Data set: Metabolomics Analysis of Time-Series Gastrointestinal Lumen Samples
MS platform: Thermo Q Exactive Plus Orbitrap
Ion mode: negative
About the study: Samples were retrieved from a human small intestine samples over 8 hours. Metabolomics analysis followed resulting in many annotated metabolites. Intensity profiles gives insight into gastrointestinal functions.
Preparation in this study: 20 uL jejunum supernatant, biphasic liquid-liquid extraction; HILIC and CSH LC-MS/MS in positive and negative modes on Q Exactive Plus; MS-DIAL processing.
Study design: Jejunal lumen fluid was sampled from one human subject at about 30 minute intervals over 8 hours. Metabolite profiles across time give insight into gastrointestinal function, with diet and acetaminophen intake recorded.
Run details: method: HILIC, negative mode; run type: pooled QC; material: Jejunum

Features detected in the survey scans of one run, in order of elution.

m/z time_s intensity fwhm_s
89.023 557 3.7e5 5
421.064 557 1.7e5 5
346.124 557 1.1e5 3
131.045 558 2.2e5 3
503.174 558 2.2e5 2
478.106 558 2.1e5 3
135.047 558 2.0e5 4
303.130 558 1.6e5 2
574.209 558 1.0e5 2
229.043 558 9.6e4 2
535.150 558 9.2e4 3
244.166 559 1.3e5 3
274.104 559 4.6e5 3
202.082 559 4.2e5 3
665.225 559 9.2e4 2
503.160 560 2.8e5 3
617.153 560 1.8e5 3
697.203 560 1.6e5 3
61.019 560 1.5e5 3
683.224 560 1.4e5 2
566.156 560 8.5e4 3
236.022 560 3.2e5 5
639.217 560 1.8e5 3
132.029 560 2.5e5 2
134.041 561 1.2e5 2
89.023 561 3.3e5 3
188.066 561 1.9e5 3
189.050 561 4.9e5 4
289.114 561 1.1e5 3
363.151 562 4.8e5 2
290.098 562 1.8e5 4
133.013 562 1.2e5 12
477.164 562 2.0e5 3
446.188 563 2.8e5 3
116.927 563 1.4e5 19
503.209 563 1.3e5 3
293.087 563 1.1e5 4
451.121 564 2.3e5 2
100.932 564 1.4e5 10
133.013 564 1.3e5 3
131.033 564 1.1e5 17
275.976 564 1.1e5 13
135.028 564 2.5e5 4
551.201 564 2.1e5 2
415.144 564 1.8e5 2
332.109 564 1.3e5 6
96.968 565 1.2e5 1
533.150 566 9.7e4 16
503.160 567 4.5e5 2
303.130 567 2.9e5 3
639.217 567 2.6e5 3
78.957 567 2.5e5 2
539.137 567 2.3e5 3
617.153 567 1.1e5 3
297.082 567 6.5e5 25
601.137 567 2.6e5 3
304.114 567 1.7e5 4
261.072 568 5.4e5 4
225.098 568 1.2e5 3
262.104 568 3.1e5 3
319.125 568 1.2e5 6
439.084 569 1.3e5 3
100.932 569 1.2e5 10
78.957 569 5.4e5 2
293.044 569 1.7e5 2
489.142 569 8.5e4 13
274.104 569 6.3e5 2
451.063 569 1.4e5 6
255.007 569 1.2e5 6
177.039 570 1.6e5 33
194.945 570 1.6e5 5
308.098 570 1.4e5 11
164.956 570 1.1e5 6
176.935 570 1.0e5 5
317.109 571 1.9e5 3
246.072 571 2.8e5 3
289.114 571 2.2e5 3
215.066 572 1.9e5 3
259.104 573 5.0e5 3
335.074 573 1.8e5 2
112.984 573 3.8e5 3
420.173 573 1.2e5 3
290.098 574 2.6e5 3
601.137 574 3.0e5 2
292.114 574 1.6e5 3
539.137 575 5.0e5 2
261.072 575 3.1e5 3
503.160 575 2.7e5 2
639.217 575 2.0e5 2
334.125 575 1.5e5 2
243.061 575 1.3e5 3
404.177 575 1.2e5 2
138.125 575 1.2e5 2
333.058 576 1.1e5 2
255.109 576 3.9e5 3
91.058 576 3.1e5 20
134.041 576 2.9e5 19
179.141 576 2.3e5 3
347.215 576 2.3e5 3
105.018 576 2.2e5 4
174.100 576 1.7e5 3
171.040 576 1.6e5 4
75.007 576 1.4e5 32
156.076 576 1.3e5 3
271.080 576 1.1e5 5
316.125 576 9.2e4 3
260.088 577 4.5e5 2
241.091 577 2.1e5 7
521.326 577 1.2e5 2
276.083 577 1.2e5 3
369.197 577 1.1e5 3
289.114 577 9.5e4 5
89.023 577 3.1e5 1
239.114 577 1.6e5 4
359.131 577 1.0e5 2
242.150 578 9.8e4 8
677.272 578 1.2e5 3
658.230 578 9.5e4 3
539.137 579 2.3e5 3
639.218 579 1.6e5 3
601.137 579 1.2e5 3
96.968 579 6.7e5 3
133.013 579 2.0e5 3
346.136 579 1.0e5 5
333.104 579 8.8e4 3
245.088 580 7.0e5 3
211.082 580 3.7e5 3
101.023 580 1.4e5 43
131.033 580 9.5e4 6
248.088 580 6.2e5 2
149.044 580 5.7e5 10
153.147 580 5.3e5 3
158.086 580 2.6e5 4
209.065 580 2.5e5 15
332.031 580 2.5e5 3
105.018 580 2.5e5 3
163.023 580 1.7e5 23
409.121 580 1.1e5 3
319.125 581 2.6e5 3
133.049 581 2.3e5 4
75.007 581 1.5e5 5
129.018 581 1.1e5 22
100.932 581 1.1e5 18
237.061 581 1.0e5 25
89.023 581 3.5e5 7
376.146 581 1.5e5 3
334.125 581 1.2e5 4
393.162 581 9.5e4 2
406.157 582 2.0e5 3
347.120 582 2.3e5 3
305.109 582 1.0e5 5
275.099 583 6.8e5 3
320.109 583 3.3e5 3
260.088 583 2.3e5 3
133.094 583 1.6e5 1
247.056 583 1.6e5 4
217.034 583 9.9e4 3
242.077 583 8.7e4 4
133.013 583 2.8e5 4
78.957 583 2.1e5 3
258.038 583 2.7e5 3
133.094 583 2.2e5 3
283.104 583 1.9e5 3
306.093 583 9.4e4 2
96.968 584 4.9e5 6
404.141 584 2.1e5 3
338.084 584 1.4e5 3
499.129 584 1.1e5 2
317.109 584 8.6e4 4
133.013 585 3.2e5 1
478.178 585 3.0e5 3
201.050 585 2.9e5 3
219.061 585 2.6e5 3
255.109 585 1.0e5 3
78.957 586 2.0e5 4
278.098 586 2.2e5 2
112.984 586 4.2e5 7
133.013 586 4.1e5 2
503.160 586 4.1e5 5
282.120 586 1.7e5 3
216.134 587 1.2e5 3
241.093 587 2.7e5 2
347.120 588 1.4e5 2
317.146 588 1.2e5 7
711.219 588 1.3e5 2
665.213 588 9.2e4 2
695.224 588 9.6e4 6
632.203 588 8.7e4 2
96.968 588 3.4e5 4
89.023 588 2.8e5 8
504.164 588 8.5e4 5
246.145 589 2.5e5 4
132.866 589 1.7e5 13
533.171 590 4.0e5 2
341.108 590 3.7e5 3
377.084 590 3.2e5 3
211.082 590 2.6e5 4
455.101 590 8.5e4 2
102.932 590 1.2e5 2
146.922 591 2.8e5 3
